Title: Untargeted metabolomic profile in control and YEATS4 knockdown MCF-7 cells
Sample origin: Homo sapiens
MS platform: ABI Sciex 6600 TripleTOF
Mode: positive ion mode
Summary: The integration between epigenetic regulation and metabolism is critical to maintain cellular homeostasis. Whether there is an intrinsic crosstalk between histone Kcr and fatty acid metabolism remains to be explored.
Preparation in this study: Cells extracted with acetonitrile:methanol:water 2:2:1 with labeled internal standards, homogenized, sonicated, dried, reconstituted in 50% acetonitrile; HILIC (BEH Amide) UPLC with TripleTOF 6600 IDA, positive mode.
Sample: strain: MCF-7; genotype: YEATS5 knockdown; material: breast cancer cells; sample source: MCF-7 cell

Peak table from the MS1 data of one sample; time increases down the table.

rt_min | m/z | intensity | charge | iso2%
5.56 | 872.084 | 4.7e3 | - | -
5.56 | 452.103 | 4.2e3 | - | -
5.56 | 698.445 | 3.9e3 | 2 | -
5.56 | 688.499 | 3.3e3 | - | -
5.56 | 427.967 | 2.9e3 | - | -
5.56 | 594.133 | 2.8e3 | - | -
5.57 | 1113.041 | 1.4e4 | 1 | -
5.57 | 814.037 | 1.3e4 | 1 | -
5.57 | 879.003 | 1.3e4 | 2 | -
5.57 | 468.966 | 1.3e4 | 2 | -
5.57 | 1078.958 | 1.3e4 | 1 | -
5.57 | 861.958 | 1.2e4 | - | -
5.57 | 820.954 | 1.2e4 | 1 | -
5.57 | 391.009 | 1.2e4 | - | -
5.57 | 1160.964 | 1.2e4 | 1 | 27
5.57 | 920.004 | 1.2e4 | 2 | -
5.57 | 931.986 | 1.1e4 | 1 | -
5.57 | 539.491 | 1.1e4 | - | -
5.57 | 743.000 | 1.1e4 | - | -
5.57 | 674.484 | 1.1e4 | 2 | -
5.57 | 908.019 | 1.1e4 | 2 | -
5.57 | 1002.010 | 1.0e4 | 1 | -
5.57 | 951.009 | 1.0e4 | 1 | -
5.57 | 896.045 | 1.0e4 | 1 | -
5.57 | 773.030 | 9.8e3 | 1 | -
5.57 | 633.479 | 9.7e3 | 2 | -
5.57 | 943.966 | 9.7e3 | 1 | -
5.57 | 650.518 | 9.6e3 | 2 | -
5.57 | 626.062 | 9.2e3 | - | -
5.57 | 756.492 | 9.2e3 | 2 | -
5.57 | 961.005 | 9.0e3 | - | -
5.57 | 1195.047 | 8.9e3 | 1 | -
5.57 | 744.509 | 8.7e3 | 2 | -
5.57 | 1171.090 | 8.6e3 | - | -
5.57 | 703.507 | 8.6e3 | - | -
5.57 | 785.509 | 8.5e3 | - | -
5.57 | 867.521 | 8.4e3 | - | -
5.57 | 1025.974 | 8.2e3 | - | -
5.57 | 809.475 | 7.9e3 | - | -
5.57 | 1013.992 | 7.8e3 | - | -
5.57 | 838.496 | 7.7e3 | 2 | -
5.57 | 984.970 | 7.4e3 | 2 | -
5.57 | 891.482 | 7.2e3 | 2 | -
5.57 | 708.068 | 7.2e3 | - | -
5.57 | 1033.016 | 7.1e3 | 1 | 55
5.57 | 498.488 | 7.1e3 | 2 | -
5.57 | 790.078 | 6.9e3 | 1 | -
5.57 | 955.947 | 6.9e3 | 1 | -
5.57 | 855.038 | 6.7e3 | 2 | -
5.57 | 820.090 | 6.7e3 | - | -
5.57 | 510.466 | 6.5e3 | 2 | -
5.57 | 1095.998 | 6.5e3 | - | -
5.57 | 973.491 | 6.5e3 | 2 | -
5.57 | 850.479 | 6.4e3 | 2 | -
5.57 | 949.527 | 6.3e3 | - | -
5.57 | 1043.017 | 6.3e3 | 2 | -
5.57 | 1037.954 | 6.1e3 | 1 | -
5.57 | 862.459 | 6.1e3 | - | -
5.57 | 1084.022 | 6.1e3 | - | -
5.57 | 1055.494 | 6.0e3 | 2 | -
5.57 | 932.484 | 5.9e3 | 2 | -
5.57 | 990.028 | 5.9e3 | 2 | -
5.57 | 1066.980 | 5.7e3 | - | -
5.57 | 780.453 | 5.5e3 | 2 | -
5.57 | 821.455 | 5.3e3 | 2 | -
5.57 | 825.005 | 5.3e3 | - | -
5.57 | 978.052 | 5.3e3 | 1 | -
5.57 | 1166.025 | 5.2e3 | - | -
5.57 | 657.443 | 5.2e3 | 2 | -
5.57 | 1107.980 | 5.2e3 | 2 | -
5.57 | 961.506 | 5.1e3 | - | -
5.57 | 522.450 | 5.1e3 | 2 | -
5.57 | 944.470 | 4.9e3 | - | -
5.57 | 1131.940 | 4.8e3 | - | -
5.57 | 814.534 | 4.8e3 | 2 | -
5.57 | 1002.511 | 4.7e3 | 2 | -
5.57 | 967.925 | 4.6e3 | - | -
5.57 | 1148.981 | 4.5e3 | - | -
5.57 | 380.043 | 4.4e3 | - | -
5.57 | 1178.002 | 4.3e3 | - | -
5.57 | 954.092 | 4.3e3 | - | -
5.57 | 1189.987 | 4.3e3 | - | -
5.57 | 907.015 | 4.2e3 | - | -
5.57 | 553.505 | 4.2e3 | - | -
5.57 | 1014.489 | 4.1e3 | - | -
5.57 | 1049.933 | 4.1e3 | - | -
5.57 | 896.540 | 4.0e3 | 2 | -
5.57 | 597.533 | 4.0e3 | - | -
5.57 | 915.445 | 3.9e3 | 2 | -
5.57 | 938.905 | 3.9e3 | - | -
5.57 | 1026.473 | 3.8e3 | - | -
5.57 | 1020.913 | 3.6e3 | - | -
5.57 | 268.190 | 3.6e3 | - | -
5.57 | 594.508 | 3.5e3 | - | -
5.57 | 647.494 | 3.3e3 | - | -
5.57 | 659.474 | 3.2e3 | - | -
5.57 | 1036.100 | 3.1e3 | - | -
5.57 | 1149.487 | 3.1e3 | - | -
5.57 | 427.005 | 3.1e3 | - | -
5.57 | 729.499 | 3.0e3 | - | -
5.57 | 1190.486 | 2.7e3 | - | -
5.57 | 669.421 | 2.6e3 | 2 | -
5.57 | 577.468 | 2.5e3 | - | -
5.57 | 979.908 | 2.5e3 | - | -
5.57 | 696.987 | 2.0e3 | - | -
5.58 | 779.953 | 1.4e4 | - | -
5.58 | 810.954 | 1.4e4 | 1 | -
5.58 | 656.939 | 1.4e4 | 1 | -
5.58 | 615.938 | 1.4e4 | 1 | -
5.58 | 996.950 | 1.3e4 | 1 | -
5.58 | 533.932 | 1.2e4 | - | -
5.58 | 974.969 | 1.2e4 | 1 | -
5.58 | 621.499 | 1.2e4 | - | -
5.58 | 574.933 | 1.2e4 | - | -
5.58 | 786.991 | 1.1e4 | 1 | -
5.58 | 902.962 | 9.8e3 | 2 | -
5.58 | 704.985 | 9.7e3 | 1 | -
5.58 | 727.468 | 9.5e3 | 2 | -
5.58 | 592.475 | 9.3e3 | 2 | -
5.58 | 892.965 | 8.8e3 | 1 | -
5.58 | 551.469 | 8.1e3 | 2 | -
5.58 | 645.461 | 8.0e3 | - | -
5.58 | 709.928 | 7.9e3 | 1 | -
5.58 | 873.942 | 7.8e3 | 1 | -
5.58 | 791.934 | 7.6e3 | - | -
5.58 | 1056.975 | 7.3e3 | - | -
5.58 | 686.463 | 6.9e3 | 2 | -
5.58 | 439.943 | 6.7e3 | - | -
5.58 | 739.449 | 6.6e3 | 2 | -
5.58 | 563.454 | 6.1e3 | - | -
5.58 | 129.960 | 5.8e3 | - | -
5.58 | 834.919 | 5.2e3 | - | -
5.58 | 952.986 | 5.1e3 | - | -
5.58 | 680.904 | 5.1e3 | - | -
5.58 | 976.946 | 4.7e3 | - | -
5.58 | 792.927 | 4.3e3 | - | -
5.58 | 1102.920 | 4.3e3 | - | -
5.58 | 1119.965 | 4.3e3 | - | -
5.58 | 1008.932 | 4.3e3 | - | -
5.58 | 284.983 | 4.2e3 | - | -
5.58 | 1080.939 | 4.1e3 | - | -
5.58 | 926.925 | 4.0e3 | - | -
5.58 | 353.016 | 4.0e3 | - | -
5.58 | 885.921 | 4.0e3 | - | -
5.58 | 844.919 | 4.0e3 | - | -
5.58 | 216.030 | 3.9e3 | - | -
5.58 | 606.488 | 3.9e3 | - | -
5.58 | 524.482 | 3.7e3 | - | -
5.58 | 575.433 | 3.7e3 | 2 | -
5.58 | 534.429 | 3.7e3 | - | -
5.58 | 1038.458 | 3.7e3 | 2 | -
5.58 | 870.979 | 3.6e3 | - | -
5.58 | 481.446 | 3.6e3 | - | -
5.58 | 557.894 | 3.5e3 | - | -
5.58 | 509.011 | 3.4e3 | - | -
5.58 | 751.430 | 3.4e3 | 2 | -
5.58 | 1090.938 | 3.4e3 | - | -
5.58 | 997.449 | 3.3e3 | 2 | -
5.58 | 618.472 | 3.3e3 | - | -
5.58 | 710.426 | 3.2e3 | 2 | -
5.58 | 1172.950 | 3.1e3 | - | -
5.58 | 956.447 | 3.1e3 | 2 | -
5.58 | 301.152 | 3.1e3 | - | -
5.58 | 534.923 | 2.8e3 | - | -
5.58 | 833.437 | 2.8e3 | - | -
5.58 | 410.920 | 2.8e3 | - | -
5.58 | 1161.465 | 2.7e3 | 2 | -
5.58 | 700.476 | 2.5e3 | - | -
5.58 | 930.978 | 2.5e3 | - | -
5.58 | 493.920 | 2.4e3 | - | -
5.58 | 848.964 | 2.4e3 | - | -
5.58 | 1061.916 | 2.3e3 | - | -
5.58 | 495.462 | 2.2e3 | - | -
5.60 | 458.963 | 1.4e4 | - | -
5.60 | 602.947 | 1.2e4 | - | -
5.60 | 728.948 | 1.2e4 | 1 | -
5.60 | 376.957 | 1.1e4 | - | -
5.60 | 492.927 | 1.1e4 | - | -
5.60 | 684.955 | 7.5e3 | - | -
5.60 | 545.912 | 7.3e3 | 2 | -
5.60 | 627.918 | 6.6e3 | 2 | -
5.60 | 624.957 | 5.9e3 | - | -
5.60 | 639.900 | 5.5e3 | - | -
5.60 | 766.963 | 5.2e3 | - | -
5.60 | 1184.924 | 5.0e3 | - | -
5.60 | 219.081 | 4.4e3 | - | -
5.60 | 299.040 | 4.4e3 | - | -
5.60 | 482.926 | 4.2e3 | - | -
5.60 | 762.911 | 4.1e3 | - | -
5.60 | 788.971 | 4.1e3 | - | -
5.60 | 894.942 | 3.8e3 | - | -
5.60 | 616.439 | 3.8e3 | 2 | -
5.60 | 803.913 | 3.7e3 | - | -
5.60 | 1058.954 | 3.7e3 | - | -
5.60 | 721.909 | 3.3e3 | - | -
5.60 | 916.925 | 3.3e3 | - | -
5.60 | 998.934 | 3.3e3 | - | -
5.60 | 1036.978 | 3.1e3 | - | -
5.60 | 130.962 | 2.9e3 | - | -
5.60 | 790.925 | 2.7e3 | - | -
5.60 | 815.895 | 2.4e3 | - | -
5.61 | 520.941 | 1.3e4 | - | -
5.61 | 646.940 | 1.1e4 | - | -
5.61 | 504.908 | 1.1e4 | - | -
5.61 | 564.934 | 6.0e3 | - | -
5.61 | 774.892 | 5.8e3 | - | -
5.61 | 598.896 | 5.7e3 | - | -
5.61 | 460.944 | 5.3e3 | - | -
5.61 | 610.878 | 5.1e3 | - | -
5.61 | 692.885 | 5.0e3 | - | -
5.61 | 812.932 | 4.7e3 | - | -
5.61 | 542.948 | 4.6e3 | - | -
5.61 | 856.900 | 4.4e3 | - | -
5.61 | 730.927 | 4.3e3 | - | -
5.61 | 463.903 | 3.8e3 | - | -
5.61 | 516.890 | 3.6e3 | - | -
5.61 | 648.920 | 3.5e3 | - | -
5.61 | 752.910 | 3.3e3 | - | -
5.61 | 896.918 | 3.2e3 | - | -
5.61 | 706.961 | 2.9e3 | - | -
5.61 | 708.917 | 2.7e3 | - | -
5.61 | 628.913 | 2.6e3 | - | -
5.61 | 732.903 | 2.1e3 | - | -
5.62 | 438.933 | 1.2e4 | - | -
5.62 | 422.902 | 1.1e4 | - | -
5.62 | 210.964 | 1.0e4 | - | -
5.62 | 356.927 | 9.6e3 | - | -
5.62 | 173.035 | 8.8e3 | - | -
5.62 | 446.864 | 8.1e3 | - | -
5.62 | 262.992 | 7.1e3 | - | -
5.62 | 344.998 | 6.8e3 | - | -
5.62 | 400.919 | 6.1e3 | - | -
5.62 | 528.871 | 4.0e3 | - | -
5.62 | 954.725 | 3.5e3 | - | -
5.62 | 626.910 | 3.5e3 | - | -
5.62 | 544.902 | 3.3e3 | - | -
5.62 | 484.905 | 2.9e3 | - | -
5.62 | 279.988 | 2.5e3 | - | -
5.62 | 302.986 | 2.0e3 | - | -
5.63 | 318.912 | 9.3e3 | - | -
5.63 | 340.894 | 7.4e3 | - | -
5.63 | 402.899 | 5.5e3 | - | -
5.63 | 380.890 | 3.5e3 | - | -
5.63 | 296.930 | 2.9e3 | - | -
5.63 | 424.880 | 2.9e3 | - | -
5.63 | 554.002 | 2.8e3 | 1 | -
5.63 | 486.883 | 2.8e3 | - | -
5.63 | 570.871 | 2.5e3 | - | -
5.63 | 252.938 | 2.4e3 | - | -
5.63 | 479.964 | 2.1e3 | - | -
5.63 | 223.997 | 2.1e3 | - | -
5.63 | 212.944 | 1.7e3 | - | -
5.63 | 345.963 | 1.7e3 | - | -
5.64 | 242.007 | 1.3e4 | - | -
5.64 | 168.952 | 1.0e4 | - | -
5.64 | 347.977 | 9.9e3 | - | -
5.64 | 389.988 | 7.3e3 | - | -
5.64 | 413.950 | 5.6e3 | - | -
5.64 | 471.997 | 4.8e3 | - | -
5.64 | 437.914 | 4.3e3 | - | -
5.64 | 429.983 | 4.2e3 | - | -
5.64 | 415.929 | 4.0e3 | - | -
5.64 | 453.945 | 3.6e3 | - | -
5.64 | 141.989 | 3.0e3 | - | -
5.64 | 577.967 | 2.9e3 | - | -
5.64 | 477.933 | 2.7e3 | - | -
5.64 | 535.951 | 2.5e3 | - | -
5.64 | 499.918 | 2.4e3 | - | -
5.64 | 519.921 | 2.1e3 | - | -
5.64 | 391.968 | 1.7e3 | - | -
5.64 | 667.888 | 1.4e3 | - | -
5.66 | 331.945 | 1.1e4 | - | -
5.66 | 650.761 | 9.6e3 | 2 | -
5.66 | 692.753 | 6.5e3 | 2 | -
5.66 | 225.975 | 5.0e3 | - | -
5.66 | 197.097 | 4.2e3 | - | -
5.66 | 322.995 | 4.2e3 | - | -
5.66 | 405.001 | 3.6e3 | - | -
5.66 | 371.938 | 3.4e3 | - | -
5.66 | 688.280 | 2.6e3 | 2 | -
5.66 | 160.001 | 2.5e3 | - | -
5.66 | 261.053 | 2.3e3 | - | -
5.66 | 283.036 | 2.2e3 | - | -
5.66 | 487.008 | 2.2e3 | - | -
5.66 | 449.031 | 2.1e3 | - | -
5.66 | 139.102 | 2.0e3 | - | -
5.66 | 146.048 | 1.9e3 | - | -
5.66 | 703.745 | 1.8e3 | - | -
5.66 | 444.995 | 1.8e3 | - | -
5.66 | 527.001 | 1.5e3 | - | -
5.67 | 656.340 | 1.0e4 | 1 | 7
5.67 | 175.125 | 9.2e3 | - | -
5.67 | 678.326 | 6.9e3 | 1 | -
5.67 | 76.041 | 5.0e3 | - | -
5.67 | 710.294 | 4.3e3 | 2 | -
5.67 | 81.047 | 4.2e3 | - | -
5.67 | 270.004 | 3.9e3 | - | -
5.67 | 617.785 | 3.6e3 | 2 | -
5.67 | 103.041 | 3.3e3 | - | -
5.67 | 117.069 | 3.2e3 | - | -
5.67 | 406.149 | 3.2e3 | - | -
5.67 | 681.764 | 2.9e3 | 2 | -
5.67 | 572.226 | 2.5e3 | 2 | -
5.67 | 278.003 | 1.6e3 | - | -
5.67 | 635.757 | 1.6e3 | - | -
5.67 | 721.284 | 1.5e3 | - | -
5.67 | 182.098 | 1.4e3 | - | -
5.68 | 436.246 | 2.7e3 | 1 | -
5.69 | 339.142 | 5.5e3 | 1 | -
5.69 | 931.429 | 4.8e3 | 1 | -
5.69 | 488.200 | 3.9e3 | 2 | -
5.69 | 317.681 | 2.1e3 | - | -
5.69 | 279.170 | 1.8e3 | - | -
5.69 | 725.858 | 1.8e3 | 2 | -
5.69 | 953.411 | 1.8e3 | 1 | -
5.69 | 332.206 | 1.5e3 | - | -
5.71 | 367.159 | 6.4e3 | 1 | -
5.71 | 138.070 | 4.9e3 | - | -
5.71 | 299.128 | 3.1e3 | 1 | -
5.71 | 305.081 | 2.3e3 | - | -
5.71 | 217.114 | 1.7e3 | - | -
5.71 | 849.493 | 1.5e3 | 1 | -
5.71 | 447.231 | 1.5e3 | - | -
5.72 | 90.057 | 6.7e3 | - | -
5.72 | 721.308 | 2.3e3 | - | -
5.72 | 130.073 | 2.0e3 | - | -
5.72 | 210.024 | 1.7e3 | - | -
5.72 | 743.290 | 1.6e3 | - | -
5.73 | 188.041 | 8.0e3 | - | -
5.73 | 166.058 | 7.3e3 | - | -
5.73 | 371.208 | 5.5e3 | 1 | -
5.73 | 385.271 | 1.9e3 | 1 | -
5.73 | 180.083 | 1.8e3 | - | -
5.73 | 345.237 | 1.7e3 | - | -
5.75 | 149.028 | 5.8e3 | - | -
5.75 | 288.178 | 5.1e3 | - | -
5.75 | 283.113 | 3.5e3 | - | -
5.75 | 959.961 | 1.9e3 | 2 | -
5.75 | 601.360 | 1.9e3 | 1 | -
5.75 | 152.075 | 1.7e3 | - | -
5.75 | 278.087 | 1.6e3 | - | -
5.75 | 375.250 | 1.6e3 | - | -
5.75 | 329.054 | 1.4e3 | - | -
5.76 | 83.063 | 1.1e4 | - | -
5.76 | 497.178 | 1.0e4 | 2 | -
5.76 | 110.074 | 8.2e3 | - | -
5.76 | 136.066 | 6.4e3 | 1 | -
5.76 | 440.192 | 4.9e3 | 1 | -
5.76 | 116.074 | 3.9e3 | - | -
5.76 | 567.703 | 3.6e3 | - | -
5.76 | 289.059 | 3.2e3 | 1 | -
5.76 | 256.104 | 3.1e3 | - | -
5.76 | 854.050 | 2.8e3 | 3 | -
5.76 | 70.067 | 2.8e3 | - | -
5.76 | 418.211 | 2.7e3 | - | -
5.76 | 250.996 | 2.3e3 | - | -
5.76 | 948.971 | 2.3e3 | 1 | -
5.76 | 735.409 | 2.1e3 | 1 | -
5.76 | 861.379 | 2.1e3 | 3 | -
5.76 | 399.160 | 1.9e3 | 1 | -
5.76 | 846.722 | 1.8e3 | 3 | -
5.76 | 206.062 | 1.7e3 | - | -
5.76 | 462.175 | 1.4e3 | - | -
5.77 | 219.142 | 1.3e4 | - | -
5.77 | 744.318 | 1.2e4 | 2 | -
5.77 | 971.370 | 8.8e3 | 1 | -
5.77 | 486.186 | 7.9e3 | 2 | -
5.77 | 263.084 | 6.8e3 | - | -
5.77 | 344.104 | 5.6e3 | - | -
5.77 | 197.097 | 4.6e3 | - | -
5.77 | 381.093 | 3.3e3 | - | -
5.77 | 722.332 | 3.3e3 | - | -
5.77 | 109.079 | 3.2e3 | - | -
5.77 | 157.066 | 3.1e3 | - | -
5.77 | 297.128 | 3.1e3 | - | -
5.77 | 174.093 | 2.6e3 | - | -
5.77 | 405.214 | 2.6e3 | - | -
5.77 | 741.312 | 2.5e3 | - | -
5.77 | 249.063 | 2.5e3 | - | -
5.77 | 630.383 | 2.3e3 | 2 | -
5.77 | 150.043 | 1.6e3 | - | -
5.77 | 927.403 | 1.6e3 | - | -
5.77 | 310.188 | 1.6e3 | - | -
5.77 | 675.855 | 1.3e3 | 2 | -
5.79 | 778.330 | 5.5e3 | - | -
5.79 | 800.313 | 3.8e3 | - | -
5.80 | 248.104 | 4.2e3 | - | -
5.81 | 543.138 | 7.5e3 | - | -
5.81 | 711.197 | 5.5e3 | 1 | -
5.81 | 879.257 | 5.3e3 | 1 | -
5.81 | 779.253 | 5.0e3 | 2 | -
5.81 | 1199.400 | 4.0e3 | - | -
5.81 | 695.724 | 3.7e3 | - | -
5.81 | 611.695 | 3.6e3 | - | -
5.81 | 457.208 | 3.5e3 | - | -
5.81 | 435.226 | 2.8e3 | - | -
5.81 | 787.240 | 2.2e3 | 2 | -
5.81 | 616.172 | 2.1e3 | 2 | -
5.81 | 863.786 | 2.0e3 | - | -
5.81 | 684.229 | 2.0e3 | - | -
